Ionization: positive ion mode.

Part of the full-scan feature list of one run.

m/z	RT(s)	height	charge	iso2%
609.612	1043	6.1e1	-	-
605.576	1044	6.5e1	-	-
620.611	1044	9.9e1	-	-
590.565	1044	7.7e1	-	-
650.644	1044	7.4e1	-	-
616.576	1044	6.5e1	-	-
593.568	1044	6.3e1	-	-
608.618	1045	8.4e1	-	-
604.576	1045	7.8e1	-	-
630.586	1045	5.8e1	-	-
692.673	1046	6.0e1	-	-
582.589	1046	7.0e1	-	-
621.605	1046	6.6e1	-	-
640.617	1046	5.4e1	-	-
797.519	1047	1.4e3	1	14
792.564	1047	3.2e2	1	-
813.493	1047	1.3e2	-	-
624.642	1047	6.6e1	-	-
865.512	1047	6.2e1	-	-
800.514	1047	6.1e1	-	-
814.508	1047	6.0e1	1	-
607.594	1047	5.9e1	-	-
732.443	1047	5.8e1	-	-
538.531	1047	5.7e1	-	-
593.583	1047	5.6e1	-	-
771.469	1047	1.7e2	1	15
691.408	1047	8.9e1	-	-
753.409	1047	6.9e1	-	-
591.561	1048	6.4e1	-	-
672.634	1048	5.6e1	-	-
650.655	1048	7.2e1	-	-
658.615	1048	6.4e1	-	-
602.565	1049	5.7e1	-	-
596.606	1050	7.6e1	-	-
568.586	1050	6.3e1	1	-
580.583	1050	8.5e1	-	-
622.624	1050	8.2e1	-	-
566.561	1050	7.4e1	-	-
629.578	1050	6.0e1	-	-
631.588	1050	5.9e1	-	-
679.668	1050	5.7e1	-	-
648.629	1051	6.5e1	-	-
678.679	1051	6.5e1	-	-
644.600	1051	6.4e1	-	-
638.643	1051	5.8e1	-	-
692.680	1051	5.4e1	-	-
552.550	1051	7.5e1	1	-
564.553	1051	7.2e1	-	-
562.529	1051	6.8e1	-	-
568.572	1051	5.9e1	-	-
609.615	1051	5.7e1	-	-
554.565	1052	6.3e1	-	-
664.667	1052	5.8e1	-	-
595.592	1052	5.3e1	-	-
594.589	1052	7.8e1	-	-
635.621	1052	6.1e1	-	-
588.544	1052	5.6e1	-	-
582.586	1053	8.3e1	1	-
650.647	1053	6.9e1	-	-
182.194	1053	5.9e1	-	-
591.552	1055	5.8e1	-	-
171.190	1055	5.8e1	-	-
674.659	1055	5.6e1	1	-
579.556	1055	6.3e1	-	-
606.593	1056	9.2e1	-	-
226.957	1057	8.1e1	-	-
265.967	1057	5.8e1	-	-
630.592	1057	5.7e1	-	-
158.969	1057	5.7e1	-	-
636.633	1058	8.2e1	-	-
652.627	1058	5.8e1	-	-
577.543	1058	5.4e1	-	-
590.567	1058	6.2e1	-	-
638.628	1058	5.9e1	-	-
660.633	1059	6.3e1	-	-
650.646	1059	7.7e1	-	-
646.619	1059	7.3e1	-	-
607.600	1059	5.9e1	-	-
662.649	1060	6.8e1	-	-
596.608	1060	6.6e1	-	-
632.608	1060	8.3e1	-	-
646.627	1060	7.0e1	-	-
609.599	1060	6.4e1	-	-
576.547	1060	5.9e1	-	-
658.615	1061	5.5e1	-	-
592.578	1061	8.8e1	-	-
618.590	1061	8.1e1	-	-
552.545	1061	7.0e1	-	-
590.558	1061	6.8e1	-	-
564.547	1061	6.1e1	-	-
634.617	1062	8.0e1	-	-
622.628	1062	7.6e1	-	-
638.649	1062	6.3e1	-	-
591.561	1062	6.1e1	-	-
593.580	1062	6.1e1	-	-
610.628	1062	7.6e1	-	-
624.640	1062	6.9e1	-	-
645.588	1062	6.3e1	-	-
538.531	1062	5.9e1	-	-
574.532	1062	5.5e1	-	-
622.620	1063	8.3e1	-	-
602.560	1063	7.0e1	-	-
670.624	1063	5.3e1	-	-
580.574	1063	8.4e1	-	-
617.575	1063	6.3e1	-	-
575.529	1063	5.8e1	-	-
700.667	1063	5.8e1	-	-
644.602	1063	5.5e1	-	-
608.609	1064	9.4e1	1	-
566.569	1064	7.8e1	-	-
633.596	1064	7.0e1	-	-
623.619	1064	6.8e1	-	-
576.556	1064	6.5e1	-	-
536.514	1064	5.7e1	-	-
549.509	1064	5.4e1	-	-
594.594	1064	9.0e1	-	-
582.598	1064	7.5e1	-	-
634.624	1065	8.6e1	-	-
676.672	1065	7.3e1	-	-
648.641	1065	7.2e1	-	-
576.544	1065	6.8e1	-	-
568.576	1065	6.3e1	-	-
603.563	1065	6.2e1	-	-
606.598	1065	9.1e1	-	-
605.570	1065	7.0e1	-	-
604.573	1065	6.9e1	-	-
621.612	1065	6.2e1	-	-
538.538	1065	5.6e1	-	-
594.586	1066	9.1e1	-	-
578.563	1066	7.3e1	-	-
664.672	1066	6.2e1	-	-
633.611	1066	6.1e1	-	-
630.598	1066	5.6e1	-	-
608.617	1066	9.7e1	-	-
566.558	1066	7.7e1	-	-
643.590	1066	5.4e1	-	-
105.957	1067	8.3e1	-	-
144.983	1068	4.3e2	-	-
146.983	1068	2.5e2	-	-
103.958	1068	1.7e2	-	-
490.816	1069	9.5e2	1	-
453.786	1069	6.7e2	-	-
449.793	1069	5.8e2	-	-
486.827	1069	3.4e2	1	70
445.797	1069	1.1e2	-	-
149.956	1069	3.7e2	-	-
151.954	1069	2.1e2	-	-
303.888	1069	1.6e2	-	-
115.968	1069	1.3e2	-	-
308.892	1069	1.2e2	-	-
102.509	1069	8.2e1	-	-
190.984	1069	7.9e1	-	-
152.960	1069	5.8e1	-	-
182.969	1070	2.8e2	-	-
243.889	1070	1.6e2	-	-
300.894	1070	9.3e1	-	-
271.890	1070	7.1e1	-	-
121.963	1070	5.9e1	-	-
186.961	1070	3.1e2	-	-
242.889	1070	1.3e2	-	-
241.886	1071	4.3e2	-	-
270.890	1071	1.1e2	-	-
239.896	1071	6.3e1	-	-
112.964	1071	5.9e1	-	-
282.915	1072	1.0e2	-	-
213.895	1072	9.5e1	-	-
313.817	1073	5.8e1	-	-
254.919	1073	5.7e1	-	-
242.891	1074	8.5e1	-	-
172.962	1074	7.9e1	1	66
158.962	1076	4.7e2	-	-
128.954	1076	1.9e2	-	-
303.886	1076	8.8e1	-	-
112.961	1076	5.8e1	-	-
156.970	1076	5.5e1	-	-
110.019	1078	2.1e2	-	-
182.985	1078	1.9e2	-	-
154.993	1078	1.6e2	-	-
156.973	1078	6.2e1	-	-
453.788	1078	6.6e1	-	-
171.996	1079	6.7e1	-	-
130.969	1079	2.6e2	1	-
258.889	1079	1.7e2	-	-
408.794	1080	6.9e1	-	-
111.980	1080	1.2e2	-	-
147.971	1080	6.4e1	-	-
363.791	1080	5.6e1	-	-
114.970	1081	7.3e1	-	-
159.971	1081	7.4e1	-	-
113.962	1082	6.0e2	-	-
241.887	1082	5.5e1	-	-
259.894	1083	5.5e1	-	-
139.969	1085	6.9e1	-	-
141.958	1086	6.3e2	-	-
363.796	1086	6.4e1	-	-
287.894	1088	1.1e2	-	-
246.867	1091	1.8e2	-	-
139.966	1095	6.4e1	-	-
118.945	1119	7.3e1	-	-
145.934	1153	5.4e1	-	-
